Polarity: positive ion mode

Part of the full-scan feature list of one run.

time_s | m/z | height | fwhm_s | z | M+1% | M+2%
18 | 130.970 | 4.9e1 | 5 | - | - | -
25 | 113.967 | 4.5e1 | 7 | - | - | -
30 | 113.966 | 4.5e1 | 13 | - | - | -
31 | 130.969 | 4.2e1 | 16 | - | - | -
38 | 141.959 | 1.1e2 | 8 | - | - | -
41 | 146.170 | 4.2e1 | 4 | - | - | -
41 | 146.166 | 4.5e1 | 5 | - | - | -
42 | 670.837 | 9.6e1 | 3 | - | - | -
42 | 129.033 | 7.1e1 | 5 | - | - | -
42 | 296.950 | 5.4e1 | 3 | - | - | -
43 | 223.989 | 4.2e2 | 4 | - | - | -
43 | 182.964 | 2.9e2 | 4 | - | - | -
43 | 200.975 | 2.6e2 | 4 | - | - | -
43 | 640.884 | 1.8e2 | 4 | - | - | -
43 | 224.995 | 1.6e2 | 4 | - | - | -
43 | 639.888 | 1.6e2 | 3 | - | - | -
43 | 638.885 | 1.6e2 | 3 | - | - | -
43 | 213.918 | 1.5e2 | 3 | - | - | -
43 | 128.021 | 1.4e2 | 5 | - | - | -
43 | 151.036 | 1.3e2 | 5 | - | - | -
43 | 268.951 | 1.3e2 | 4 | - | - | -
43 | 642.878 | 1.2e2 | 3 | 1 | 56 | -
43 | 671.840 | 1.1e2 | 3 | - | - | -
43 | 669.844 | 1.1e2 | 3 | - | - | -
43 | 184.963 | 1.0e2 | 3 | - | - | -
43 | 415.882 | 7.5e1 | 4 | - | - | -
43 | 410.927 | 7.0e1 | 4 | - | - | -
43 | 270.951 | 6.4e1 | 4 | - | - | -
43 | 100.026 | 5.1e1 | 5 | - | - | -
43 | 123.042 | 3.9e1 | 4 | - | - | -
43 | 701.792 | 3.8e1 | 3 | - | - | -
43 | 110.001 | 7.6e2 | 3 | - | - | -
43 | 111.011 | 2.7e2 | 4 | - | - | -
43 | 225.989 | 1.8e2 | 4 | - | - | -
43 | 299.907 | 8.5e1 | 4 | - | - | -
43 | 383.933 | 8.4e1 | 4 | - | - | -
43 | 129.038 | 7.9e1 | 3 | - | - | -
43 | 231.926 | 7.8e1 | 4 | - | - | -
43 | 414.887 | 7.5e1 | 4 | - | - | -
43 | 269.955 | 5.5e1 | 4 | - | - | -
43 | 300.902 | 3.8e1 | 5 | - | - | -
44 | 112.008 | 2.5e2 | 5 | - | - | -
44 | 140.963 | 2.2e2 | 4 | - | - | -
44 | 114.989 | 1.1e2 | 4 | - | - | -
44 | 255.945 | 6.9e1 | 3 | - | - | -
44 | 526.905 | 5.1e1 | 3 | - | - | -
44 | 411.931 | 4.6e1 | 4 | - | - | -
46 | 442.801 | 2.7e2 | 4 | - | - | -
46 | 510.792 | 8.4e1 | 2 | - | - | -
46 | 696.687 | 7.5e1 | 3 | - | - | -
47 | 542.734 | 6.6e2 | 4 | - | - | -
47 | 458.773 | 5.7e2 | 3 | - | - | -
47 | 526.763 | 2.9e2 | 3 | - | - | -
47 | 374.813 | 1.2e2 | 3 | - | - | -
47 | 190.914 | 1.1e2 | 2 | - | - | -
47 | 208.887 | 4.9e2 | 3 | - | - | -
47 | 544.731 | 3.3e2 | 3 | - | - | -
47 | 291.859 | 1.1e2 | 4 | - | - | -
47 | 1046.479 | 8.0e1 | 2 | - | - | -
48 | 290.847 | 2.6e3 | 3 | - | - | -
48 | 206.883 | 1.5e3 | 3 | - | - | -
48 | 122.924 | 9.1e2 | 4 | - | - | -
48 | 292.850 | 8.3e2 | 3 | - | - | -
48 | 460.771 | 2.6e2 | 4 | - | - | -
48 | 632.654 | 2.6e2 | 2 | - | - | -
48 | 124.925 | 1.9e2 | 3 | - | - | -
48 | 296.812 | 1.7e2 | 2 | - | - | -
48 | 448.757 | 1.1e2 | 4 | - | - | -
48 | 710.649 | 1.1e2 | 2 | - | - | -
48 | 294.852 | 1.0e2 | 4 | - | - | -
48 | 722.586 | 9.7e1 | 3 | - | - | -
48 | 808.540 | 8.2e1 | 2 | - | - | -
48 | 892.519 | 6.2e1 | 3 | - | - | -
48 | 207.894 | 6.1e1 | 3 | - | - | -
48 | 214.849 | 1.4e2 | 3 | - | - | -
48 | 786.584 | 6.3e1 | 4 | - | - | -
48 | 1066.423 | 4.9e1 | 2 | - | - | -
49 | 208.975 | 5.0e2 | 2 | - | - | -
50 | 171.019 | 2.3e2 | 2 | - | - | -
50 | 484.713 | 1.1e2 | 3 | - | - | -
50 | 105.112 | 7.3e1 | 3 | - | - | -
50 | 174.895 | 2.1e2 | 6 | - | - | -
50 | 134.048 | 6.1e1 | 3 | - | - | -
50 | 133.062 | 5.2e1 | 3 | - | - | -
51 | 147.078 | 2.1e2 | 4 | - | - | -
51 | 258.115 | 1.4e2 | 3 | - | - | -
51 | 148.059 | 5.2e2 | 3 | - | - | -
51 | 130.048 | 3.6e2 | 3 | 1 | 12 | -
51 | 102.055 | 1.1e2 | 3 | - | - | -
51 | 120.069 | 4.1e1 | 4 | - | - | -
52 | 149.068 | 4.6e1 | 3 | - | - | -
52 | 219.030 | 1.6e2 | 3 | - | - | -
52 | 215.020 | 1.5e2 | 4 | - | - | -
54 | 138.054 | 3.7e2 | 3 | - | - | -
54 | 455.117 | 2.6e2 | 2 | 1 | 19 | -
55 | 293.066 | 4.8e2 | 2 | - | - | -
56 | 543.134 | 6.6e2 | 3 | 1 | 20 | -
56 | 116.071 | 2.5e2 | 3 | - | - | -
56 | 343.128 | 2.1e2 | 2 | - | - | -
56 | 1065.318 | 1.5e2 | 3 | - | - | -
56 | 489.195 | 1.2e2 | 3 | - | - | -
56 | 783.227 | 1.2e2 | 3 | - | - | -
56 | 261.042 | 1.1e2 | 4 | - | - | -
56 | 279.051 | 1.1e2 | 3 | - | - | -
56 | 707.219 | 1.0e2 | 3 | - | - | -
56 | 336.065 | 5.3e1 | 4 | - | - | -
56 | 348.071 | 8.2e2 | 3 | - | - | -
56 | 335.067 | 4.0e2 | 2 | - | - | -
56 | 127.039 | 2.2e2 | 3 | - | - | -
56 | 145.052 | 1.5e2 | 3 | - | - | -
56 | 163.060 | 8.8e1 | 3 | - | - | -
56 | 112.052 | 4.6e1 | 2 | - | - | -
56 | 576.109 | 4.4e1 | 3 | - | - | -
56 | 217.126 | 3.9e1 | 2 | - | - | -
57 | 381.065 | 3.1e3 | 3 | - | - | -
57 | 382.084 | 7.3e2 | 5 | - | - | -
57 | 383.083 | 5.6e2 | 6 | 1 | 16 | -
57 | 365.107 | 4.0e2 | 4 | 1 | 17 | -
57 | 723.199 | 3.8e2 | 3 | 1 | 28 | -
57 | 276.124 | 1.6e2 | 3 | - | - | -
57 | 738.156 | 1.2e2 | 3 | - | - | -
57 | 484.118 | 7.3e1 | 2 | - | - | -
57 | 576.102 | 6.1e1 | 3 | - | - | -
57 | 541.143 | 4.7e1 | 3 | - | - | -
57 | 643.173 | 1.0e2 | 4 | - | - | -
57 | 396.038 | 6.2e1 | 5 | - | - | -
58 | 859.131 | 9.3e1 | 5 | 1 | 35 | -
58 | 1201.245 | 4.7e1 | 4 | - | - | -
58 | 118.086 | 1.4e2 | 4 | - | - | -
58 | 460.209 | 1.3e2 | 4 | - | - | -
58 | 519.011 | 4.2e1 | 5 | - | - | -
59 | 517.011 | 1.4e2 | 5 | - | - | -
60 | 277.034 | 6.9e1 | 6 | - | - | -
61 | 495.022 | 3.8e1 | 7 | - | - | -
69 | 242.995 | 5.8e1 | 7 | - | - | -
78 | 118.087 | 1.5e2 | 3 | 1 | 9 | -
79 | 348.071 | 7.4e2 | 4 | 1 | 16 | -
79 | 484.129 | 7.7e1 | 5 | - | - | -
79 | 146.092 | 7.9e1 | 3 | - | - | -
79 | 277.030 | 6.0e1 | 4 | - | - | -
79 | 484.120 | 4.8e1 | 3 | - | - | -
80 | 185.010 | 6.8e1 | 7 | - | - | -
86 | 150.060 | 1.3e2 | 4 | - | - | -
86 | 133.032 | 6.4e1 | 6 | - | - | -
90 | 169.014 | 7.6e1 | 8 | - | - | -
91 | 157.014 | 3.9e1 | 11 | - | - | -
92 | 437.976 | 1.3e2 | 7 | - | - | -
92 | 139.004 | 1.1e2 | 8 | - | - | -
92 | 111.010 | 6.1e1 | 6 | - | - | -
92 | 215.018 | 3.8e1 | 3 | - | - | -
93 | 393.989 | 1.4e2 | 8 | - | - | -
93 | 129.020 | 1.4e2 | 8 | - | - | -
93 | 438.981 | 1.0e2 | 7 | - | - | -
98 | 337.094 | 6.9e1 | 9 | - | - | -
105 | 141.961 | 5.6e1 | 19 | - | - | -
108 | 130.051 | 7.5e1 | 4 | - | - | -
108 | 322.085 | 3.7e2 | 4 | 1 | 16 | -
108 | 643.177 | 1.7e2 | 4 | - | - | -
108 | 514.128 | 8.8e1 | 3 | - | - | -
108 | 330.062 | 8.1e1 | 3 | - | - | -
108 | 158.964 | 4.7e1 | 16 | - | - | -
109 | 229.156 | 5.0e1 | 11 | - | - | -
112 | 182.079 | 5.4e2 | 4 | - | - | -
112 | 165.054 | 3.7e2 | 4 | - | - | -
112 | 136.076 | 1.8e2 | 4 | 1 | 13 | -
112 | 147.046 | 6.7e1 | 4 | - | - | -
112 | 123.045 | 6.6e1 | 3 | - | - | -
112 | 166.063 | 5.1e1 | 5 | - | - | -
112 | 355.079 | 4.8e1 | 3 | - | - | -
113 | 307.083 | 3.7e2 | 4 | 2 | 29 | -
113 | 613.162 | 3.1e2 | 3 | 1 | 29 | -
113 | 484.121 | 9.6e1 | 2 | - | - | -
113 | 183.089 | 8.7e1 | 4 | - | - | -
113 | 308.084 | 8.5e1 | 3 | - | - | -
113 | 101.025 | 1.2e2 | 4 | - | - | -
113 | 408.003 | 7.2e1 | 2 | - | - | -
113 | 308.087 | 6.8e1 | 5 | - | - | -
113 | 289.975 | 5.8e1 | 3 | - | - | -
116 | 170.047 | 4.5e1 | 3 | - | - | -
116 | 158.965 | 3.9e1 | 4 | - | - | -
117 | 348.072 | 2.2e2 | 4 | - | - | -
118 | 132.100 | 4.0e2 | 4 | - | - | -
119 | 268.099 | 1.1e3 | 2 | - | - | -
119 | 269.110 | 2.0e2 | 2 | - | - | -
119 | 136.062 | 1.9e2 | 3 | - | - | -
119 | 158.961 | 5.2e1 | 16 | - | - | -
120 | 141.958 | 4.4e1 | 5 | - | - | -
121 | 229.157 | 4.2e1 | 5 | - | - | -
123 | 132.097 | 5.5e2 | 2 | - | - | -
123 | 152.058 | 5.2e1 | 4 | - | - | -
126 | 158.965 | 6.7e1 | 7 | - | - | -
134 | 141.962 | 5.3e1 | 23 | - | - | -
134 | 158.962 | 7.1e1 | 4 | - | - | -
136 | 158.964 | 7.9e1 | 7 | - | - | -
140 | 128.952 | 3.9e1 | 10 | - | - | -
147 | 158.962 | 6.8e1 | 4 | - | - | -
148 | 113.966 | 4.9e1 | 35 | - | - | -
151 | 219.972 | 5.1e1 | 2 | - | - | -
153 | 167.092 | 1.6e2 | 3 | - | - | -
153 | 121.086 | 1.3e2 | 3 | - | - | -
